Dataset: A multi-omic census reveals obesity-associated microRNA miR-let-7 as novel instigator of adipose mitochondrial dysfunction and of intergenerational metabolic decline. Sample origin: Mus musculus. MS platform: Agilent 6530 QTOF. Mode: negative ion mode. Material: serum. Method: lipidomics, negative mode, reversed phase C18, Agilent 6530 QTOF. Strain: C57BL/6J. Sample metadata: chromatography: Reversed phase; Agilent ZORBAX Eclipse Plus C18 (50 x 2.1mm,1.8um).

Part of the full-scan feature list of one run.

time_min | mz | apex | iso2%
1.33 | 475.213 | 2.1e3 | -
1.33 | 634.335 | 1.9e3 | -
1.33 | 514.326 | 1.4e3 | -
1.33 | 417.317 | 1.3e3 | -
1.34 | 239.061 | 1.6e3 | -
1.34 | 417.239 | 1.3e3 | -
1.34 | 1265.712 | 1.2e3 | -
1.34 | 638.332 | 1.1e3 | -
1.35 | 902.356 | 1.7e3 | -
1.35 | 640.380 | 1.5e3 | -
1.35 | 760.339 | 1.1e3 | -
1.36 | 224.025 | 2.3e3 | -
1.36 | 1183.710 | 1.9e3 | -
1.36 | 227.201 | 1.8e3 | -
1.36 | 381.257 | 1.5e3 | -
1.37 | 826.371 | 2.3e3 | -
1.37 | 500.297 | 1.5e3 | -
1.38 | 557.350 | 3.0e3 | -
1.38 | 254.219 | 1.3e3 | -
1.38 | 219.002 | 1.2e3 | -
1.38 | 272.231 | 1.1e3 | -
1.38 | 181.008 | 1.5e3 | -
1.38 | 908.376 | 1.4e3 | -
1.38 | 375.185 | 1.2e3 | -
1.39 | 673.395 | 1.8e3 | -
1.39 | 483.196 | 1.8e3 | -
1.41 | 560.298 | 2.1e3 | -
1.41 | 239.126 | 1.2e3 | -
1.41 | 253.144 | 1.1e3 | -
1.42 | 219.006 | 1.4e3 | -
1.42 | 337.229 | 1.2e3 | -
1.42 | 629.190 | 1.2e3 | -
1.43 | 335.035 | 1.3e3 | -
1.44 | 425.271 | 2.3e3 | -
1.44 | 551.028 | 1.2e3 | -
1.45 | 422.143 | 1.6e3 | -
1.46 | 305.216 | 1.9e3 | -
1.46 | 373.011 | 1.6e3 | -
1.46 | 475.217 | 1.3e3 | -
1.47 | 217.121 | 2.2e3 | -
1.47 | 221.017 | 1.7e3 | -
1.47 | 454.263 | 2.8e3 | -
1.47 | 629.368 | 2.6e3 | -
1.48 | 155.006 | 2.0e3 | -
1.48 | 197.051 | 1.7e3 | -
1.48 | 219.002 | 1.3e3 | -
1.48 | 171.135 | 1.1e3 | -
1.49 | 536.264 | 2.2e3 | -
1.50 | 499.307 | 1.7e3 | -
1.51 | 401.139 | 1.5e3 | -
1.51 | 650.369 | 1.1e3 | -
1.52 | 202.031 | 1.1e3 | -
1.52 | 538.998 | 1.8e3 | -
1.52 | 389.193 | 1.7e3 | -
1.52 | 311.170 | 1.3e3 | -
1.52 | 171.100 | 1.2e3 | -
1.53 | 359.003 | 1.1e3 | -
1.54 | 511.363 | 1.8e3 | -
1.54 | 557.332 | 1.1e3 | -
1.55 | 387.273 | 1.8e3 | -
1.56 | 436.284 | 1.5e3 | -
1.56 | 292.029 | 1.5e3 | -
1.56 | 225.306 | 1.3e3 | -
1.57 | 225.004 | 2.5e3 | -
1.57 | 203.030 | 1.1e3 | -
1.57 | 454.118 | 1.1e3 | -
1.58 | 283.039 | 1.3e3 | -
1.58 | 381.234 | 1.1e3 | -
1.59 | 146.977 | 1.2e3 | -
1.61 | 331.190 | 1.8e3 | -
1.61 | 431.170 | 1.1e3 | -
1.62 | 456.996 | 1.8e3 | -
1.62 | 158.938 | 1.8e3 | -
1.62 | 337.219 | 1.4e3 | -
1.62 | 499.301 | 1.2e3 | -
1.62 | 308.193 | 1.2e3 | -
1.63 | 585.345 | 2.4e3 | -
1.63 | 566.381 | 1.9e3 | -
1.65 | 138.019 | 1.5e3 | -
1.65 | 594.375 | 1.4e3 | -
1.65 | 310.172 | 1.2e3 | -
1.65 | 382.295 | 1.1e3 | -
1.65 | 417.319 | 1.1e3 | -
1.66 | 213.186 | 2.0e3 | -
1.66 | 349.240 | 1.1e3 | -
1.67 | 379.247 | 1.2e3 | -
1.67 | 441.253 | 1.1e3 | -
1.68 | 197.964 | 2.2e3 | -
1.68 | 171.096 | 1.3e3 | -
1.69 | 113.072 | 3.0e3 | -
1.69 | 353.201 | 2.1e3 | -
1.70 | 454.121 | 1.3e3 | -
1.70 | 130.945 | 1.2e3 | -
1.71 | 337.225 | 1.5e3 | -
1.72 | 134.866 | 1.8e3 | -
1.72 | 277.185 | 1.6e3 | -
1.73 | 423.149 | 1.6e3 | -
1.74 | 423.272 | 1.6e3 | -
1.74 | 621.001 | 1.5e3 | -
1.75 | 541.318 | 1.9e3 | -
1.75 | 219.005 | 1.6e3 | -
1.75 | 687.409 | 1.2e3 | -
1.76 | 397.228 | 1.8e3 | -
1.76 | 146.974 | 1.3e3 | -
1.79 | 656.885 | 2.6e3 | -
1.79 | 792.860 | 2.5e3 | -
1.79 | 384.936 | 1.5e3 | -
1.79 | 423.143 | 1.2e3 | -
1.79 | 928.834 | 1.2e3 | -
1.80 | 805.986 | 2.6e3 | -
1.80 | 255.011 | 2.5e3 | -
1.80 | 966.002 | 1.4e3 | -
1.80 | 358.999 | 1.3e3 | -
1.81 | 217.122 | 2.2e3 | -
1.81 | 401.136 | 1.9e3 | -
1.81 | 209.004 | 1.4e3 | -
1.82 | 904.373 | 2.0e3 | -
1.82 | 197.050 | 1.8e3 | -
1.82 | 121.033 | 1.5e3 | -
1.82 | 335.038 | 1.3e3 | -
1.82 | 357.205 | 1.3e3 | -
1.82 | 277.192 | 1.2e3 | -
1.83 | 301.003 | 3.1e3 | -
1.83 | 340.125 | 2.1e3 | -
1.83 | 306.027 | 2.0e3 | -
1.84 | 221.020 | 2.3e3 | -
1.84 | 422.134 | 1.6e3 | -
1.84 | 269.089 | 1.3e3 | -
1.84 | 612.385 | 1.1e3 | -
1.85 | 822.372 | 2.8e3 | -
1.85 | 636.350 | 2.3e3 | -
1.85 | 475.211 | 2.2e3 | -
1.85 | 292.031 | 1.9e3 | -
1.85 | 283.037 | 1.6e3 | -
1.85 | 568.362 | 1.6e3 | -
1.85 | 762.352 | 1.5e3 | -
1.85 | 509.341 | 1.5e3 | -
1.85 | 181.008 | 1.4e3 | -
1.85 | 463.290 | 1.3e3 | -
1.85 | 352.214 | 1.1e3 | -
1.86 | 558.333 | 3.1e3 | -
1.86 | 1187.742 | 2.0e3 | 31
1.86 | 642.396 | 1.7e3 | -
1.86 | 195.085 | 1.7e3 | -
1.86 | 1269.744 | 1.6e3 | -
1.86 | 497.293 | 1.3e3 | -
1.86 | 463.284 | 1.3e3 | -
1.86 | 419.256 | 1.3e3 | -
1.86 | 956.968 | 1.2e3 | -
1.86 | 240.974 | 1.2e3 | -
1.86 | 828.387 | 3.0e3 | 15
1.86 | 358.296 | 2.5e3 | -
1.86 | 910.387 | 1.6e3 | -
1.86 | 482.152 | 1.5e3 | -
1.86 | 560.332 | 1.2e3 | -
1.86 | 419.250 | 1.1e3 | -
1.87 | 181.072 | 2.7e3 | -
1.87 | 291.009 | 2.2e3 | -
1.87 | 643.390 | 1.6e3 | -
1.87 | 203.030 | 1.2e3 | -
1.88 | 747.387 | 2.5e3 | -
1.88 | 333.204 | 2.1e3 | -
1.88 | 335.035 | 1.4e3 | -
1.88 | 559.338 | 1.2e3 | -
1.88 | 823.373 | 1.1e3 | -
1.89 | 389.279 | 2.5e3 | -
1.89 | 172.032 | 1.4e3 | -
1.89 | 401.133 | 1.3e3 | -
1.90 | 253.032 | 1.9e3 | -
1.90 | 277.187 | 1.3e3 | -
1.90 | 171.135 | 1.3e3 | -
1.90 | 293.046 | 1.1e3 | -
1.91 | 221.021 | 2.4e3 | -
1.91 | 155.002 | 1.9e3 | -
1.91 | 422.136 | 1.8e3 | -
1.91 | 345.070 | 1.1e3 | -
1.91 | 225.003 | 2.9e3 | -
1.91 | 217.121 | 2.4e3 | -
1.91 | 269.088 | 1.3e3 | -
1.92 | 437.290 | 2.2e3 | -
1.92 | 292.030 | 2.0e3 | -
1.93 | 461.293 | 1.3e3 | -
1.93 | 423.148 | 1.3e3 | -
1.93 | 720.412 | 1.1e3 | -
1.93 | 557.332 | 1.1e3 | -
1.94 | 209.005 | 1.6e3 | -
1.95 | 401.136 | 1.9e3 | -
1.95 | 482.314 | 1.2e3 | -
1.96 | 562.314 | 2.8e3 | -
1.96 | 255.013 | 1.1e3 | -
1.96 | 309.179 | 2.1e3 | -
1.96 | 381.217 | 1.1e3 | -
1.97 | 299.203 | 2.6e3 | -
1.97 | 239.202 | 2.5e3 | -
1.98 | 422.144 | 1.5e3 | -
1.99 | 221.018 | 1.8e3 | -
2.00 | 283.041 | 1.1e3 | -
2.01 | 337.227 | 1.6e3 | -
2.01 | 629.197 | 1.1e3 | -
2.01 | 155.028 | 1.1e3 | -
